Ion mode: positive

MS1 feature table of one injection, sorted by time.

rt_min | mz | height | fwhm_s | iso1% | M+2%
17.53 | 698.639 | 4.8e1 | 8 | - | -
17.53 | 708.711 | 4.2e1 | 5 | - | -
17.53 | 571.469 | 3.5e1 | 6 | - | -
17.53 | 772.711 | 2.6e1 | 3 | - | -
17.53 | 391.287 | 2.4e1 | 5 | - | -
17.53 | 733.702 | 2.3e1 | 3 | - | -
17.53 | 495.450 | 2.2e1 | 5 | - | -
17.54 | 562.514 | 6.5e1 | 6 | - | -
17.54 | 666.659 | 6.4e1 | 6 | - | -
17.54 | 609.600 | 5.7e1 | 7 | - | -
17.54 | 700.639 | 5.4e1 | 6 | - | -
17.54 | 579.554 | 4.5e1 | 5 | - | -
17.54 | 491.429 | 2.1e1 | 7 | - | -
17.55 | 605.570 | 6.8e1 | 11 | - | -
17.55 | 572.495 | 4.2e1 | 6 | - | -
17.55 | 339.341 | 3.2e1 | 5 | - | -
17.55 | 498.492 | 3.0e1 | 7 | - | -
17.55 | 371.283 | 2.2e1 | 7 | - | -
17.55 | 170.100 | 1.6e1 | 8 | - | -
17.56 | 616.563 | 6.4e1 | 6 | - | -
17.56 | 561.497 | 4.9e1 | 4 | - | -
17.56 | 655.593 | 4.4e1 | 5 | - | -
17.56 | 569.580 | 2.9e1 | 4 | - | -
17.56 | 518.464 | 2.7e1 | 5 | - | -
17.56 | 112.087 | 2.6e1 | 6 | - | -
17.56 | 532.479 | 2.4e1 | 3 | - | -
17.56 | 660.629 | 6.6e1 | 4 | - | -
17.56 | 589.535 | 4.5e1 | 3 | - | -
17.56 | 573.491 | 4.3e1 | 4 | - | -
17.56 | 657.598 | 3.8e1 | 4 | - | -
17.57 | 588.530 | 5.2e1 | 4 | - | -
17.57 | 720.686 | 4.6e1 | 7 | - | -
17.57 | 625.619 | 4.1e1 | 6 | - | -
17.57 | 508.480 | 3.6e1 | 9 | - | -
17.57 | 385.284 | 2.7e1 | 5 | - | -
17.57 | 494.446 | 2.3e1 | 6 | - | -
17.57 | 341.264 | 1.9e1 | 2 | - | -
17.58 | 659.611 | 4.7e1 | 4 | - | -
17.58 | 600.526 | 4.1e1 | 5 | - | -
17.58 | 959.566 | 1.8e1 | 9 | - | -
17.59 | 601.520 | 5.5e1 | 2 | - | -
17.59 | 102.127 | 5.2e1 | 11 | - | -
17.59 | 513.405 | 3.0e1 | 5 | - | -
17.59 | 116.107 | 2.1e1 | 4 | - | -
17.59 | 833.620 | 2.0e1 | 4 | - | -
17.59 | 424.349 | 1.7e1 | 5 | - | -
17.60 | 686.623 | 5.6e1 | 10 | - | -
17.60 | 554.543 | 5.4e1 | 4 | - | -
17.60 | 145.985 | 3.9e1 | 4 | - | -
17.60 | 553.540 | 3.9e1 | 3 | - | -
17.60 | 560.512 | 3.6e1 | 3 | - | -
17.60 | 129.989 | 3.2e1 | 13 | - | -
17.60 | 443.330 | 3.2e1 | 13 | - | -
17.60 | 515.413 | 1.5e1 | 3 | - | -
17.61 | 265.960 | 5.6e1 | 9 | - | -
17.61 | 550.525 | 5.6e1 | 3 | - | -
17.61 | 764.532 | 5.1e1 | 4 | - | -
17.61 | 745.610 | 4.1e1 | 5 | - | -
17.61 | 561.506 | 3.9e1 | 7 | - | -
17.61 | 326.877 | 1.4e1 | 6 | - | -
17.61 | 564.530 | 6.9e1 | 4 | - | -
17.61 | 702.664 | 5.5e1 | 5 | - | -
17.61 | 736.694 | 4.3e1 | 6 | - | -
17.61 | 587.519 | 4.1e1 | 5 | - | -
17.61 | 545.464 | 3.0e1 | 4 | - | -
17.61 | 478.431 | 1.7e1 | 6 | - | -
17.62 | 678.662 | 6.7e1 | 11 | - | -
17.62 | 659.591 | 5.2e1 | 6 | - | -
17.62 | 718.679 | 4.3e1 | 4 | - | -
17.62 | 670.609 | 4.3e1 | 7 | - | -
17.62 | 429.305 | 2.5e1 | 7 | - | -
17.63 | 596.596 | 6.9e1 | 5 | - | -
17.63 | 593.574 | 5.8e1 | 2 | - | -
17.63 | 609.607 | 5.4e1 | 4 | - | -
17.63 | 565.537 | 5.0e1 | 7 | - | -
17.63 | 536.507 | 4.9e1 | 6 | - | -
17.63 | 642.571 | 4.6e1 | 4 | - | -
17.63 | 724.681 | 4.4e1 | 5 | - | -
17.63 | 689.654 | 3.5e1 | 5 | - | -
17.64 | 562.522 | 6.0e1 | 4 | - | -
17.64 | 732.679 | 3.9e1 | 5 | - | -
17.64 | 712.653 | 3.9e1 | 7 | - | -
17.64 | 709.664 | 3.6e1 | 6 | - | -
17.64 | 430.908 | 2.9e1 | 7 | - | -
17.65 | 645.586 | 5.9e1 | 5 | - | -
17.65 | 797.154 | 5.4e1 | 4 | - | -
17.65 | 558.484 | 2.9e1 | 5 | - | -
17.65 | 707.469 | 1.8e1 | 5 | - | -
17.65 | 870.718 | 1.3e1 | 4 | - | -
17.66 | 676.634 | 6.1e1 | 5 | - | -
17.66 | 668.623 | 6.0e1 | 5 | - | -
17.66 | 226.954 | 5.9e1 | 7 | - | -
17.66 | 656.597 | 5.2e1 | 4 | - | -
17.66 | 675.630 | 5.0e1 | 7 | - | -
17.66 | 683.623 | 4.1e1 | 7 | - | -
17.66 | 551.525 | 3.8e1 | 6 | - | -
17.66 | 691.497 | 3.1e1 | 7 | - | -
17.66 | 667.665 | 3.1e1 | 5 | - | -
17.66 | 145.988 | 2.6e1 | 4 | - | -
17.66 | 754.688 | 2.2e1 | 4 | - | -
17.67 | 649.626 | 6.8e1 | 18 | - | -
17.67 | 601.528 | 5.2e1 | 4 | - | -
17.67 | 548.510 | 4.9e1 | 12 | - | -
17.67 | 546.481 | 4.1e1 | 5 | - | -
17.67 | 561.494 | 3.9e1 | 3 | - | -
17.67 | 533.466 | 3.3e1 | 3 | - | -
17.67 | 631.580 | 6.5e1 | 3 | - | -
17.67 | 674.636 | 6.2e1 | 6 | - | -
17.67 | 524.508 | 5.1e1 | 9 | - | -
17.67 | 539.528 | 4.4e1 | 4 | - | -
17.67 | 751.499 | 4.0e1 | 5 | - | -
17.67 | 541.543 | 2.7e1 | 7 | - | -
17.68 | 543.463 | 2.6e1 | 3 | - | -
17.68 | 410.346 | 1.9e1 | 6 | - | -
17.68 | 366.322 | 1.7e1 | 4 | - | -
17.69 | 658.601 | 7.0e1 | 5 | - | -
17.69 | 605.560 | 6.3e1 | 9 | - | -
17.69 | 538.516 | 5.9e1 | 3 | - | -
17.69 | 313.233 | 3.2e1 | 12 | - | -
17.69 | 541.438 | 1.7e1 | 6 | - | -
17.69 | 771.632 | 1.6e1 | 4 | - | -
17.70 | 672.621 | 6.8e1 | 17 | - | -
17.70 | 562.511 | 6.5e1 | 5 | - | -
17.70 | 563.520 | 5.8e1 | 11 | - | -
17.70 | 549.510 | 4.7e1 | 9 | - | -
17.70 | 494.458 | 2.8e1 | 4 | - | -
17.70 | 761.594 | 2.5e1 | 4 | - | -
17.70 | 492.448 | 2.0e1 | 6 | - | -
17.71 | 603.545 | 6.1e1 | 25 | - | -
17.71 | 688.637 | 6.0e1 | 9 | - | -
17.71 | 549.496 | 6.0e1 | 7 | - | -
17.71 | 577.533 | 5.9e1 | 28 | - | -
17.71 | 696.635 | 5.0e1 | 4 | - | -
17.71 | 627.546 | 4.5e1 | 6 | - | -
17.71 | 532.473 | 4.3e1 | 7 | - | -
17.71 | 692.690 | 4.2e1 | 3 | - | -
17.71 | 535.492 | 4.1e1 | 5 | - | -
17.71 | 523.494 | 3.5e1 | 4 | - | -
17.71 | 746.712 | 3.3e1 | 9 | - | -
17.71 | 597.608 | 3.1e1 | 4 | - | -
17.71 | 445.313 | 3.1e1 | 9 | - | -
17.71 | 584.607 | 2.9e1 | 4 | - | -
17.71 | 764.525 | 2.9e1 | 6 | - | -
17.72 | 690.667 | 6.2e1 | 4 | - | -
17.72 | 673.624 | 5.1e1 | 6 | - | -
17.72 | 505.434 | 2.6e1 | 6 | - | -
17.72 | 637.630 | 6.9e1 | 7 | - | -
17.72 | 641.561 | 5.4e1 | 10 | - | -
17.72 | 663.461 | 4.8e1 | 10 | 64 | -
17.72 | 560.503 | 4.6e1 | 6 | - | -
17.72 | 712.634 | 3.4e1 | 7 | - | -
17.72 | 508.481 | 3.0e1 | 4 | - | -
17.72 | 525.516 | 2.7e1 | 5 | - | -
17.72 | 558.497 | 2.6e1 | 4 | - | -
17.73 | 576.538 | 7.0e1 | 4 | - | -
17.73 | 661.623 | 6.3e1 | 7 | - | -
17.73 | 589.531 | 5.5e1 | 10 | - | -
17.73 | 509.477 | 3.1e1 | 7 | - | -
17.73 | 790.571 | 1.4e1 | 4 | - | -
17.74 | 590.552 | 6.8e1 | 5 | - | -
17.74 | 680.673 | 4.4e1 | 5 | - | -
17.74 | 732.693 | 3.9e1 | 4 | - | -
17.74 | 697.625 | 3.7e1 | 5 | - | -
17.74 | 520.469 | 3.2e1 | 5 | - | -
17.74 | 341.269 | 2.2e1 | 6 | - | -
17.74 | 394.348 | 1.9e1 | 3 | - | -
17.75 | 619.575 | 6.8e1 | 5 | - | -
17.75 | 550.522 | 6.0e1 | 9 | - | -
17.75 | 574.515 | 5.7e1 | 5 | - | -
17.75 | 559.487 | 4.9e1 | 9 | - | -
17.75 | 628.569 | 4.8e1 | 6 | - | -
17.75 | 716.676 | 4.6e1 | 3 | - | -
17.75 | 546.488 | 4.1e1 | 5 | - | -
17.75 | 526.523 | 3.7e1 | 7 | - | -
17.75 | 533.470 | 3.7e1 | 5 | - | -
17.75 | 726.654 | 3.4e1 | 5 | - | -
17.75 | 496.470 | 3.0e1 | 4 | - | -
17.75 | 380.331 | 2.1e1 | 3 | - | -
17.75 | 465.401 | 1.8e1 | 4 | - | -
17.75 | 528.527 | 1.8e1 | 4 | - | -
17.75 | 787.678 | 1.4e1 | 4 | - | -
17.76 | 607.585 | 7.0e1 | 6 | - | -
17.76 | 552.543 | 6.7e1 | 5 | - | -
17.76 | 645.597 | 6.5e1 | 7 | - | -
17.76 | 674.634 | 6.4e1 | 4 | - | -
17.76 | 644.586 | 6.4e1 | 4 | - | -
17.76 | 619.588 | 6.4e1 | 8 | - | -
17.76 | 630.569 | 6.2e1 | 3 | - | -
17.76 | 671.604 | 5.6e1 | 9 | - | -
17.76 | 657.594 | 5.6e1 | 10 | - | -
17.76 | 689.643 | 4.7e1 | 5 | - | -
17.76 | 611.603 | 4.6e1 | 6 | - | -
17.76 | 656.591 | 4.6e1 | 5 | - | -
17.76 | 661.477 | 2.2e1 | 4 | - | -
17.77 | 536.510 | 6.8e1 | 3 | - | -
17.77 | 562.523 | 6.6e1 | 4 | - | -
17.77 | 540.531 | 6.1e1 | 8 | - | -
17.77 | 551.521 | 4.9e1 | 4 | - | -
17.77 | 710.673 | 3.6e1 | 4 | - | -
17.77 | 510.485 | 3.1e1 | 6 | - | -
17.77 | 847.663 | 1.4e1 | 5 | - | -
17.78 | 616.561 | 6.7e1 | 10 | - | -
17.78 | 581.558 | 5.4e1 | 4 | - | -
17.78 | 553.533 | 5.2e1 | 6 | - | -
17.78 | 565.532 | 5.2e1 | 5 | - | -
17.78 | 601.532 | 5.2e1 | 3 | - | -
17.78 | 665.654 | 4.6e1 | 5 | - | -
17.78 | 522.489 | 4.4e1 | 12 | - | -
17.78 | 599.509 | 4.3e1 | 3 | - | -
17.78 | 561.497 | 4.3e1 | 4 | - | -
17.78 | 521.467 | 3.3e1 | 3 | - | -
17.78 | 742.723 | 2.0e1 | 5 | - | -
17.79 | 651.640 | 5.0e1 | 5 | - | -
17.79 | 537.495 | 4.9e1 | 5 | - | -
17.79 | 675.640 | 4.6e1 | 3 | - | -
17.79 | 357.259 | 3.8e1 | 16 | - | -
17.81 | 484.818 | 7.0e1 | 4 | - | -
17.82 | 488.818 | 6.9e1 | 4 | - | -
17.82 | 375.793 | 5.2e1 | 2 | - | -
17.83 | 201.975 | 6.9e1 | 3 | - | -
17.83 | 422.792 | 4.5e1 | 2 | - | -
17.83 | 139.925 | 3.8e1 | 3 | - | -
17.83 | 479.713 | 3.5e1 | 3 | - | -
17.83 | 374.784 | 2.2e1 | 2 | - | -
17.84 | 126.969 | 3.4e1 | 4 | - | -
17.85 | 158.001 | 4.1e1 | 6 | - | -
17.85 | 163.991 | 1.9e1 | 3 | - | -
17.86 | 271.891 | 3.9e1 | 4 | - | -
17.86 | 126.963 | 3.3e1 | 7 | - | -
17.86 | 124.959 | 3.1e1 | 4 | - | -
17.86 | 130.007 | 2.1e1 | 4 | - | -
17.86 | 108.963 | 1.9e1 | 9 | - | -
17.87 | 341.811 | 5.8e1 | 4 | - | -
17.87 | 171.991 | 4.3e1 | 4 | - | -
17.87 | 139.464 | 1.7e1 | 4 | - | -
17.88 | 396.739 | 5.2e1 | 4 | - | -
17.88 | 446.704 | 2.8e1 | 3 | - | -
17.88 | 212.887 | 2.4e1 | 3 | - | -
17.88 | 139.921 | 1.5e1 | 5 | - | -
17.89 | 174.958 | 4.4e1 | 5 | - | -
17.89 | 217.858 | 3.0e1 | 4 | - | -
17.89 | 174.954 | 5.5e1 | 4 | - | -
17.90 | 133.930 | 3.1e1 | 6 | - | -
17.91 | 479.716 | 1.8e1 | 3 | - | -
17.92 | 129.955 | 2.5e1 | 7 | - | -
17.93 | 169.977 | 6.3e1 | 10 | - | -
17.94 | 171.994 | 6.7e1 | 14 | - | -
17.94 | 145.933 | 5.8e1 | 6 | - | -
17.94 | 112.958 | 5.6e1 | 17 | - | -
17.94 | 125.962 | 2.0e1 | 3 | - | -
17.94 | 156.968 | 5.2e1 | 12 | - | -
17.96 | 285.884 | 1.9e1 | 2 | - | -
17.96 | 137.992 | 1.7e1 | 5 | - | -
17.96 | 404.785 | 1.3e1 | 4 | - | -
17.96 | 122.964 | 1.3e1 | 3 | - | -
17.97 | 259.881 | 4.1e1 | 4 | - | -
17.97 | 512.814 | 3.6e1 | 11 | - | -
17.97 | 137.986 | 2.8e1 | 4 | - | -
17.97 | 127.455 | 1.7e1 | 5 | - | -
17.97 | 111.522 | 1.3e1 | 4 | - | -
17.98 | 453.782 | 6.6e1 | 9 | - | -
17.98 | 259.888 | 4.3e1 | 5 | - | -
17.99 | 299.902 | 3.2e1 | 6 | - | -
17.99 | 151.951 | 1.2e1 | 4 | - | -
18.00 | 110.519 | 3.4e1 | 14 | - | -
18.00 | 146.975 | 1.8e1 | 3 | - | -
18.00 | 304.889 | 4.2e1 | 6 | - | -
18.00 | 131.967 | 2.2e1 | 5 | - | -
18.00 | 109.021 | 1.8e1 | 9 | - | -
18.00 | 136.458 | 1.5e1 | 6 | - | -
18.00 | 124.956 | 1.2e1 | 4 | - | -
18.01 | 159.969 | 7.0e1 | 15 | - | -
18.01 | 131.929 | 2.0e1 | 4 | - | -
18.02 | 185.916 | 1.6e1 | 9 | - | -
18.03 | 597.650 | 2.0e1 | 4 | - | -
18.03 | 129.954 | 1.6e1 | 3 | - | -
18.03 | 238.370 | 1.3e1 | 7 | - | -
18.05 | 230.884 | 1.9e1 | 6 | - | -
18.05 | 714.578 | 1.2e1 | 5 | - | -
18.06 | 259.888 | 5.0e1 | 15 | - | -
18.06 | 288.889 | 2.0e1 | 5 | - | -
18.06 | 230.889 | 1.3e1 | 4 | - | -
18.07 | 509.706 | 2.0e1 | 5 | - | -
18.07 | 102.015 | 1.6e1 | 7 | - | -
18.08 | 112.012 | 2.1e1 | 5 | - | -
18.08 | 131.972 | 1.9e1 | 4 | - | -
18.09 | 140.959 | 2.0e1 | 9 | - | -
18.09 | 127.457 | 1.8e1 | 7 | - | -
18.10 | 480.718 | 3.8e1 | 5 | - | -
18.11 | 408.791 | 7.0e1 | 4 | - | -
18.11 | 244.871 | 2.3e1 | 6 | - | -
18.11 | 158.006 | 2.0e1 | 6 | - | -
18.11 | 597.636 | 1.8e1 | 10 | - | -
18.12 | 115.970 | 3.8e1 | 11 | - | -
18.12 | 277.865 | 1.7e1 | 4 | - | -
18.13 | 117.933 | 2.1e1 | 5 | - | -
18.14 | 241.886 | 3.5e1 | 3 | - | -
18.14 | 149.948 | 1.6e1 | 5 | - | -
18.15 | 247.865 | 2.3e1 | 6 | - | -
18.16 | 217.860 | 2.0e1 | 5 | - | -
18.16 | 218.867 | 1.2e1 | 9 | - | -
18.16 | 157.995 | 1.7e1 | 3 | - | -
18.18 | 114.966 | 7.0e1 | 18 | - | -
18.18 | 263.865 | 4.5e1 | 7 | - | -
18.19 | 276.893 | 2.8e1 | 5 | - | -
18.20 | 112.017 | 1.3e1 | 4 | - | -
18.24 | 304.894 | 2.9e1 | 5 | - | -
18.25 | 159.970 | 5.6e1 | 2 | - | -
18.25 | 156.967 | 1.7e1 | 8 | - | -
18.25 | 291.852 | 1.3e1 | 5 | - | -
18.26 | 115.965 | 2.9e1 | 6 | - | -
18.27 | 117.935 | 3.1e1 | 7 | - | -
18.27 | 304.888 | 2.7e1 | 5 | - | -
18.27 | 256.883 | 1.9e1 | 5 | - | -
18.27 | 480.709 | 1.8e1 | 4 | - | -
18.27 | 118.943 | 1.6e1 | 7 | - | -
18.27 | 126.968 | 1.5e1 | 4 | - | -
18.27 | 149.950 | 1.2e1 | 3 | - | -
18.29 | 303.885 | 1.7e1 | 5 | - | -
18.29 | 108.962 | 1.4e1 | 3 | - | -
18.30 | 263.871 | 4.0e1 | 3 | - | -
18.31 | 114.968 | 5.5e1 | 10 | - | -
18.31 | 186.955 | 5.3e1 | 5 | 17 | -
18.31 | 241.880 | 2.0e1 | 7 | - | -
18.32 | 159.967 | 4.7e1 | 9 | - | -
18.32 | 112.961 | 2.9e1 | 5 | - | -
18.33 | 145.931 | 4.5e1 | 10 | - | -
18.33 | 406.789 | 1.4e1 | 4 | - | -
18.34 | 217.858 | 1.3e1 | 9 | - | -
18.35 | 111.969 | 3.9e1 | 10 | - | -
18.36 | 112.958 | 2.9e1 | 10 | - | -
18.36 | 318.788 | 2.1e1 | 8 | - | -
18.36 | 184.987 | 1.7e1 | 4 | - | -
18.37 | 143.960 | 4.7e1 | 16 | - | -
18.37 | 115.964 | 2.8e1 | 2 | - | -
18.38 | 140.962 | 1.9e1 | 4 | - | -
18.38 | 241.885 | 1.9e1 | 6 | - | -
18.40 | 186.960 | 4.1e1 | 9 | - | -
18.40 | 408.789 | 3.4e1 | 7 | - | -
18.40 | 100.931 | 1.7e1 | 7 | - | -
18.42 | 263.864 | 3.0e1 | 8 | - | -
18.42 | 193.923 | 1.7e1 | 6 | - | -
18.42 | 126.969 | 1.2e1 | 3 | - | -
18.43 | 112.960 | 2.3e1 | 3 | - | -
18.43 | 139.965 | 4.9e1 | 14 | - | -
18.43 | 145.934 | 4.1e1 | 4 | - | -
18.45 | 117.938 | 3.2e1 | 10 | - | -
18.46 | 154.967 | 1.7e1 | 4 | - | -
18.47 | 363.788 | 2.2e1 | 6 | - | -
18.48 | 112.956 | 1.5e1 | 5 | - | -
18.48 | 291.864 | 1.3e1 | 7 | - | -
18.49 | 159.967 | 3.8e1 | 8 | - | -
18.51 | 142.963 | 4.6e1 | 3 | - | -
18.54 | 100.930 | 2.0e1 | 7 | - | -
18.54 | 156.968 | 1.2e1 | 4 | - | -
18.56 | 258.885 | 5.3e1 | 5 | - | -
18.56 | 246.861 | 4.6e1 | 5 | - | -
18.56 | 145.931 | 4.1e1 | 5 | - | -
18.56 | 107.953 | 2.3e1 | 4 | - | -
18.57 | 143.960 | 4.9e1 | 15 | - | -
18.58 | 182.989 | 1.9e1 | 4 | - | -
18.60 | 142.960 | 3.8e1 | 18 | - | -
18.61 | 115.969 | 1.7e1 | 5 | - | -
18.67 | 114.969 | 2.2e1 | 4 | - | -
18.67 | 135.948 | 2.0e1 | 3 | - | -
18.68 | 186.955 | 3.5e1 | 7 | - | -
18.69 | 241.883 | 2.0e1 | 6 | - | -
18.70 | 145.934 | 5.8e1 | 4 | - | -
18.72 | 139.962 | 3.3e1 | 14 | - | -
18.73 | 163.939 | 1.5e1 | 6 | - | -
18.75 | 130.965 | 4.4e1 | 11 | - | -
18.75 | 157.996 | 1.4e1 | 4 | - | -
18.76 | 128.952 | 5.0e1 | 16 | - | -
18.76 | 142.964 | 3.4e1 | 7 | - | -
18.82 | 263.862 | 1.4e1 | 4 | - | -
18.82 | 159.962 | 1.5e1 | 3 | - | -
18.86 | 135.948 | 3.1e1 | 7 | - | -
18.87 | 114.962 | 1.6e1 | 8 | - | -
18.87 | 195.911 | 1.3e1 | 3 | - | -
18.87 | 115.963 | 1.2e1 | 6 | - | -
18.90 | 163.939 | 1.6e1 | 4 | - | -
18.92 | 117.936 | 5.6e1 | 34 | - | -
18.93 | 130.968 | 4.4e1 | 4 | - | -
18.94 | 143.958 | 4.0e1 | 16 | - | -
18.94 | 186.958 | 3.1e1 | 5 | - | -
18.94 | 100.934 | 2.5e1 | 6 | - | -
18.95 | 107.951 | 2.4e1 | 8 | - | -
18.96 | 146.938 | 3.0e1 | 17 | - | -
18.96 | 159.969 | 1.4e1 | 4 | - | -
18.99 | 130.967 | 3.7e1 | 17 | - | -
19.00 | 135.947 | 4.2e1 | 4 | - | -
19.03 | 128.954 | 3.5e1 | 7 | - | -
19.04 | 145.930 | 4.4e1 | 15 | - | -
19.05 | 135.946 | 4.4e1 | 7 | - | -
19.08 | 114.962 | 1.3e1 | 2 | - | -
19.09 | 107.949 | 1.9e1 | 4 | - | -
19.09 | 143.960 | 3.6e1 | 7 | - | -
19.10 | 142.960 | 2.1e1 | 2 | - | -
19.12 | 145.932 | 5.3e1 | 15 | - | -
19.13 | 186.959 | 2.6e1 | 6 | - | -
